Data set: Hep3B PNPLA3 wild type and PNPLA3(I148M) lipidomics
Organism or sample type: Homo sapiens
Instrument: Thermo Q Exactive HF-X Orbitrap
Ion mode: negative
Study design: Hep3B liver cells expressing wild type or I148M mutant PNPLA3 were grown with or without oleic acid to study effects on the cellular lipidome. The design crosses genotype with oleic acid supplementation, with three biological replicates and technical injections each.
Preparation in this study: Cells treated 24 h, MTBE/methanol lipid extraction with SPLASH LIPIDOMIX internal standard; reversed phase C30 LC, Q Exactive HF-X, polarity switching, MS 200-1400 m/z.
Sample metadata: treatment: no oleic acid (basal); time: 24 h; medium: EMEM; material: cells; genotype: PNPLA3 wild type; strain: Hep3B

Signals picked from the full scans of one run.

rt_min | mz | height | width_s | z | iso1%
0.87 | 316.9477 | 6.1e5 | 5 | 1 | 7
0.90 | 244.9080 | 3.8e5 | 9 | 1 | 11
0.95 | 429.0801 | 4.3e5 | 5 | 1 | 25
0.97 | 271.0612 | 2.0e7 | 7 | 1 | 16
0.98 | 385.0541 | 1.9e6 | 7 | 1 | 18
0.98 | 365.1969 | 4.4e5 | 10 | 1 | 23
1.01 | 291.1603 | 5.8e5 | 8 | 1 | 17
1.03 | 349.2021 | 6.9e5 | 9 | 1 | 20
1.06 | 226.9781 | 6.1e5 | 18 | - | -
1.07 | 255.0661 | 1.4e7 | 8 | 1 | 16
1.07 | 433.1403 | 4.4e5 | 7 | 1 | 32
1.09 | 369.0591 | 3.8e5 | 8 | 1 | 23
1.12 | 293.1759 | 4.0e5 | 10 | - | -
1.14 | 265.1479 | 1.5e6 | 6 | 1 | 11
1.15 | 269.0456 | 9.5e5 | 8 | 1 | 16
1.20 | 242.0820 | 5.1e5 | 8 | 1 | 16
1.26 | 309.1741 | 3.9e5 | 7 | 1 | 16
1.30 | 311.1687 | 5.7e5 | 10 | 1 | 18
1.33 | 265.1480 | 1.1e6 | 6 | 1 | 13
1.50 | 309.1742 | 4.8e5 | 6 | 1 | 14
1.59 | 555.2728 | 9.6e5 | 7 | 1 | 30
1.74 | 512.2993 | 3.7e5 | 9 | 1 | 26
1.88 | 538.3151 | 4.8e5 | 12 | 1 | 30
1.89 | 500.2784 | 6.8e5 | 6 | 1 | 31
2.19 | 509.2884 | 7.6e5 | 8 | 1 | 27
2.52 | 226.9781 | 6.9e5 | 32 | - | -
2.55 | 248.9602 | 3.3e6 | 25 | 1 | 5
2.55 | 608.3181 | 3.6e5 | 10 | 1 | 28
2.56 | 540.3307 | 2.0e7 | 9 | 1 | 30
2.56 | 480.3094 | 2.4e6 | 9 | 1 | 27
2.61 | 452.2782 | 1.5e7 | 6 | 1 | 22
2.70 | 573.3901 | 7.6e6 | 11 | 1 | 30
2.70 | 513.3688 | 7.6e5 | 10 | 1 | 27
2.70 | 572.3841 | 5.6e5 | 10 | - | -
2.72 | 566.3463 | 2.5e6 | 12 | 1 | 30
2.74 | 485.3378 | 4.2e6 | 7 | 1 | 26
2.78 | 478.2938 | 3.8e6 | 7 | 1 | 25
3.19 | 554.3463 | 5.6e5 | 11 | 1 | 29
3.24 | 466.2937 | 3.8e5 | 7 | 1 | 24
3.57 | 232.9863 | 3.7e5 | 13 | 1 | 6
3.58 | 248.9602 | 4.6e6 | 13 | 1 | 5
3.96 | 568.3619 | 1.8e7 | 13 | 1 | 31
3.96 | 508.3405 | 1.9e6 | 12 | 1 | 26
3.97 | 636.3494 | 3.7e5 | 12 | 1 | 35
4.02 | 480.3094 | 1.6e7 | 7 | 1 | 26
5.25 | 745.6105 | 1.1e6 | 21 | 1 | 50
5.36 | 815.6043 | 3.8e5 | 23 | 1 | 22
5.38 | 813.5978 | 2.8e6 | 23 | - | -
5.38 | 793.6292 | 8.0e5 | 22 | 1 | 50
5.39 | 384.9352 | 5.7e5 | 22 | - | -
5.41 | 281.2485 | 5.1e5 | 10 | 1 | 19
5.42 | 248.9602 | 4.5e6 | 26 | 1 | 5
5.42 | 814.6011 | 1.4e6 | 23 | - | -
5.42 | 762.6005 | 6.4e5 | 25 | - | -
5.90 | 465.3042 | 1.8e6 | 7 | 1 | 30
6.17 | 813.5979 | 1.1e6 | 28 | 1 | 54
6.22 | 793.6292 | 4.1e5 | 15 | - | -
6.73 | 492.3459 | 7.2e5 | 8 | 1 | 31
6.79 | 235.9257 | 4.5e6 | 4 | 1 | 5
6.79 | 231.9313 | 1.5e6 | 4 | - | -
6.79 | 249.9778 | 1.3e6 | 4 | - | -
6.79 | 222.8778 | 6.8e5 | 4 | - | -
6.79 | 220.8770 | 4.3e5 | 4 | - | -
6.79 | 219.8782 | 3.9e5 | 4 | - | -
6.79 | 216.8792 | 3.7e5 | 4 | - | -
6.97 | 839.4873 | 4.1e5 | 6 | 1 | 52
7.08 | 815.4873 | 3.8e5 | 6 | 1 | 51
7.09 | 813.5979 | 2.5e6 | 10 | 1 | 51
7.09 | 793.6292 | 7.9e5 | 10 | 1 | 49
7.09 | 384.9352 | 5.5e5 | 9 | 1 | 6
7.09 | 859.5878 | 4.8e5 | 9 | 1 | 62
7.37 | 765.4714 | 5.7e5 | 6 | 1 | 43
7.43 | 762.6005 | 6.9e5 | 28 | 1 | 46
7.44 | 865.5028 | 2.1e7 | 6 | 1 | 55
7.44 | 813.5977 | 5.7e6 | 7 | 1 | 51
7.44 | 793.6290 | 2.0e6 | 6 | 1 | 49
7.44 | 745.6103 | 1.5e6 | 18 | 1 | 52
7.44 | 226.9781 | 1.0e6 | 62 | 1 | 6
7.44 | 859.5878 | 6.7e5 | 11 | 1 | 50
7.44 | 725.6415 | 6.3e5 | 5 | 1 | 45
7.44 | 933.4899 | 5.8e5 | 7 | 1 | 59
7.49 | 271.0159 | 4.0e5 | 26 | - | -
7.56 | 791.4874 | 2.9e6 | 7 | 1 | 51
7.70 | 841.5028 | 8.2e5 | 6 | 1 | 51
7.70 | 536.3721 | 4.2e5 | 7 | 1 | 33
7.82 | 867.5184 | 1.6e6 | 6 | 1 | 52
7.85 | 235.9258 | 1.6e6 | 4 | 1 | 6
7.85 | 231.9313 | 7.1e5 | 4 | - | -
7.85 | 249.9779 | 4.8e5 | 4 | - | -
7.87 | 817.5030 | 1.7e6 | 8 | 1 | 52
7.88 | 843.5182 | 3.6e5 | 6 | 1 | 52
8.04 | 776.4993 | 6.1e5 | 6 | 1 | 50
8.21 | 805.5032 | 9.4e5 | 8 | 1 | 56
8.24 | 843.5184 | 7.0e5 | 11 | 1 | 50
8.25 | 867.5185 | 1.9e6 | 6 | 1 | 56
8.36 | 855.5033 | 5.6e5 | 6 | 1 | 43
8.47 | 769.5036 | 4.4e5 | 13 | 1 | 52
8.50 | 796.5139 | 2.7e6 | 13 | 1 | 50
8.57 | 446.3765 | 7.4e5 | 8 | 1 | 32
8.59 | 708.4609 | 1.1e6 | 7 | 1 | 44
